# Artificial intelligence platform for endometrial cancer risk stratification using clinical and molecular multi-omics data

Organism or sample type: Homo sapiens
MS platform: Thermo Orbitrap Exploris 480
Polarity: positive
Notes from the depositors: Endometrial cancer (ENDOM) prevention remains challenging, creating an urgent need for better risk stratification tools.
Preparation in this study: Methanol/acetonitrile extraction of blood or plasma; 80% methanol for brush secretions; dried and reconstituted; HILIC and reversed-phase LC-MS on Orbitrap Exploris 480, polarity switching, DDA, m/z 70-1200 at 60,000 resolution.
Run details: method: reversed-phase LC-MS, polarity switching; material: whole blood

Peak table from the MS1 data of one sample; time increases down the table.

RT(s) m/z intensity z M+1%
116 307.012 4.6e5 - -
116 200.077 4.2e5 - -
117 134.996 1.3e6 - -
118 104.992 2.6e6 - -
118 122.058 1.4e6 - -
118 483.970 4.7e5 - -
119 238.067 9.0e5 - -
119 189.007 4.2e5 - -
120 70.013 4.0e6 - -
120 263.028 8.5e5 - -
120 447.022 4.2e5 - -
121 277.008 3.0e6 - -
121 180.077 4.7e5 - -
121 235.093 2.0e6 - -
121 322.990 1.9e6 - -
122 376.041 6.1e5 - -
122 195.018 4.6e5 - -
123 70.013 3.8e6 - -
123 260.995 6.7e5 - -
123 177.087 4.2e5 - -
125 104.992 2.4e6 - -
127 71.029 4.5e6 - -
127 341.000 9.0e5 - -
127 279.005 5.1e5 - -
129 70.013 3.7e6 - -
130 121.016 1.4e6 - -
130 169.097 7.8e5 - -
131 88.023 2.0e6 - -
132 221.093 6.9e5 - -
133 258.998 4.1e6 - -
136 70.013 3.8e6 - -
136 282.279 5.5e5 - -
137 104.992 2.3e6 - -
137 417.998 7.3e5 - -
140 159.008 1.0e6 - -
141 101.008 5.7e6 - -
141 347.015 1.3e6 - -
142 102.968 7.3e5 - -
143 274.976 2.8e6 - -
143 81.070 1.2e6 - -
